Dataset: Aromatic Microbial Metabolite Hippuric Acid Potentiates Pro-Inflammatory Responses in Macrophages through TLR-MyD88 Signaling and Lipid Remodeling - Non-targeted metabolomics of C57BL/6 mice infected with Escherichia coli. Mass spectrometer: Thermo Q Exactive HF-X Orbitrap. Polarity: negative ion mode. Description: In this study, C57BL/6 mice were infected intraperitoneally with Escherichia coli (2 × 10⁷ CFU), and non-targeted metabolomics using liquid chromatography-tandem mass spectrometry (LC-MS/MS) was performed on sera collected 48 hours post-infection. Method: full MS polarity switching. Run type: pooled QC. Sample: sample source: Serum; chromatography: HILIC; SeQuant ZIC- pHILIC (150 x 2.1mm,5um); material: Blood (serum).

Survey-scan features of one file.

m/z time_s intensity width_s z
175.0248 538 9.6e5 16 -
390.9819 538 2.9e5 8 -
236.9296 538 2.5e5 10 -
110.9852 538 2.4e5 10 -
337.0780 538 2.2e5 8 -
272.8835 538 2.2e5 8 -
127.0513 539 3.5e6 5 -
325.1255 539 3.3e6 8 1
710.8181 539 1.3e6 12 2
76.9701 539 9.5e5 19 -
148.0332 539 3.6e5 18 -
239.0650 539 2.5e5 8 -
276.0636 539 2.5e5 6 -
372.9710 539 2.3e5 9 -
93.0346 540 3.5e6 21 -
217.0831 540 1.9e6 9 1
167.0438 540 1.1e6 17 -
473.5423 540 5.6e5 10 3
157.1234 542 1.8e6 6 -
319.0273 542 1.7e6 13 -
286.0029 542 1.3e6 15 1
99.0452 542 4.0e5 13 -
157.0506 542 2.9e5 15 -
292.0586 542 2.2e5 8 -
232.9248 542 2.1e5 21 -
89.0245 543 2.0e6 19 -
306.0768 543 5.7e5 11 1
145.0524 543 4.8e5 9 -
329.0872 543 3.4e5 10 -
116.0353 543 3.0e5 10 -
492.1453 543 3.0e5 9 -
454.1119 543 2.6e5 7 -
506.0451 543 2.3e5 9 -
145.0545 543 2.0e5 10 -
115.0764 544 1.1e6 24 -
356.1500 544 8.2e5 10 1
340.0676 544 5.3e5 10 1
481.1647 544 4.3e5 9 1
459.1703 544 3.3e5 9 1
291.1313 545 3.7e6 8 1
146.0587 545 1.4e6 7 1
327.0131 545 2.7e5 10 -
109.0407 545 2.1e5 8 -
345.0236 545 2.0e5 12 -
87.0088 546 2.2e6 12 -
95.9802 546 8.9e5 19 -
80.9747 546 8.4e5 18 -
101.0720 546 7.9e5 8 -
493.1205 546 6.7e5 9 -
125.0356 546 5.4e5 8 -
495.1158 546 2.6e5 10 -
115.9207 546 2.6e5 12 -
219.1756 547 4.1e6 64 -
91.0221 547 1.9e6 19 -
131.0461 547 1.7e6 3 -
167.0210 547 1.7e6 6 -
263.0093 547 1.6e6 9 1
367.1055 547 1.1e6 4 -
145.0664 547 7.6e5 6 -
131.0009 547 5.2e5 8 -
107.0251 547 3.2e5 10 -
144.0669 547 2.9e5 9 -
347.0509 547 2.3e5 10 -
145.0296 547 2.1e5 9 -
144.5544 547 2.0e5 10 -
191.0199 548 3.7e6 12 -
93.0346 548 3.3e6 46 -
174.9567 548 2.4e6 25 -
145.0655 548 1.4e6 10 -
314.0973 548 1.4e6 9 1
336.8987 548 5.9e5 20 -
145.0752 548 4.0e5 4 1
134.0491 548 3.6e5 4 -
284.9913 548 3.2e5 8 -
660.2939 548 2.8e5 10 2
231.0624 548 2.6e5 10 -
334.1259 548 2.2e5 9 -
103.0531 549 3.3e5 9 -
336.0792 549 2.6e5 9 -
423.0013 549 2.1e5 12 -
107.0665 551 5.3e5 8 -
348.0350 551 3.4e5 8 -
129.0386 551 3.3e5 12 -
71.0138 551 3.2e5 10 -
190.0180 551 2.8e5 11 -
129.0323 551 2.6e5 10 -
200.0565 551 2.4e5 10 -
151.0626 552 2.8e6 9 -
76.9701 552 1.0e6 6 -
155.0350 552 7.2e5 10 -
124.0403 552 7.2e5 87 -
315.0813 552 5.8e5 7 -
188.1041 552 3.3e5 9 -
240.0007 552 3.1e5 9 -
252.0185 552 2.5e5 10 -
299.0975 552 2.4e5 7 -
175.0473 552 2.0e5 9 -
138.0197 553 2.3e6 12 -
143.1078 553 1.8e6 55 -
247.0937 553 1.0e6 9 1
173.0568 553 9.6e5 8 -
168.0279 553 5.0e5 9 -
320.0113 553 4.3e5 7 -
243.0624 553 3.4e5 7 -
261.0730 553 2.6e5 8 -
103.9989 554 6.3e5 148 -
228.0281 554 5.8e5 6 -
227.0441 554 4.7e5 17 -
174.0408 554 4.2e5 3 -
113.0356 554 4.1e5 9 -
250.0100 554 2.8e5 7 -
204.0514 554 2.7e5 8 -
249.0260 554 2.6e5 6 -
114.0196 554 2.5e5 12 -
84.0091 555 3.2e6 20 -
116.9285 555 1.3e6 15 -
193.0354 555 7.5e5 14 -
162.9568 556 3.7e6 3 -
896.9072 556 3.1e5 11 2
213.0284 556 2.5e5 7 -
260.0236 557 1.2e6 11 -
264.0410 557 3.7e5 10 -
273.0020 557 2.1e5 10 -
159.0299 558 3.5e6 3 -
160.9489 558 3.9e5 6 -
418.8809 558 3.2e5 15 1
262.9161 558 3.1e5 10 -
80.9734 558 2.8e5 10 -
339.9068 558 2.0e5 14 -
85.0295 560 1.0e6 6 -
140.9415 560 5.4e5 12 -
262.9259 560 4.4e5 11 -
283.8900 560 3.6e5 9 1
80.9736 560 3.0e5 8 -
374.8737 560 2.9e5 16 -
346.8619 560 2.6e5 7 -
282.8904 561 3.8e6 9 -
204.9130 561 3.3e6 7 -
286.8951 561 2.1e6 6 -
184.9387 561 1.5e6 9 -
244.9388 561 1.3e6 7 -
115.0400 561 9.3e5 6 -
340.9032 561 8.3e5 14 1
240.9342 561 7.1e5 9 -
326.8974 561 6.7e5 9 1
223.9232 561 5.8e5 9 -
300.9009 561 5.6e5 9 -
292.0628 561 5.3e5 11 -
318.9115 561 3.6e5 10 -
224.9204 561 3.4e5 9 -
284.8872 561 2.4e5 9 -
244.9052 561 2.1e5 7 -
348.8902 561 2.1e5 7 -
129.0194 562 3.6e6 23 -
258.8774 562 8.9e5 11 -
181.9002 562 5.8e5 11 1
360.8679 562 5.7e5 8 1
132.0300 562 5.4e5 6 -
266.9208 562 3.0e5 7 -
82.9790 562 2.5e5 9 -
214.0488 563 3.0e6 9 1
174.9567 563 1.9e6 9 -
89.0245 563 1.8e6 9 -
242.0437 563 6.0e5 8 -
194.8793 563 4.6e5 12 -
178.9055 563 2.6e5 7 -
182.0436 563 2.1e5 10 -
258.9919 564 8.6e5 14 -
237.9291 564 7.4e5 15 1
241.0121 564 6.1e5 7 -
130.0509 564 5.7e5 9 -
296.0381 564 3.8e5 10 -
218.9189 564 3.2e5 15 -
282.9683 564 2.9e5 7 -
138.0197 565 2.3e6 17 -
131.0350 565 2.0e6 6 1
115.0401 565 1.7e6 9 1
160.0333 565 1.4e6 9 1
296.8963 565 1.4e6 17 -
314.9070 565 1.3e6 17 -
283.1050 565 8.9e5 8 1
254.9401 565 6.4e5 17 -
238.9264 565 4.6e5 16 -
410.8950 565 3.2e5 17 1
261.0382 565 2.9e5 17 -
392.8845 565 2.8e5 16 1
274.0029 565 2.5e5 11 -
616.1335 565 2.3e5 9 1
332.9176 566 1.2e6 9 1
87.0452 566 9.4e5 79 -
563.2215 566 4.8e5 9 1
243.0277 566 3.7e5 12 -
186.0174 566 3.6e5 7 -
259.0130 566 3.2e5 10 -
133.0272 567 1.8e6 3 1
225.0995 567 1.3e6 9 1
300.0492 567 5.4e5 10 -
278.0007 567 3.8e5 7 -
285.9866 567 3.0e5 9 -
214.0125 567 2.7e5 6 -
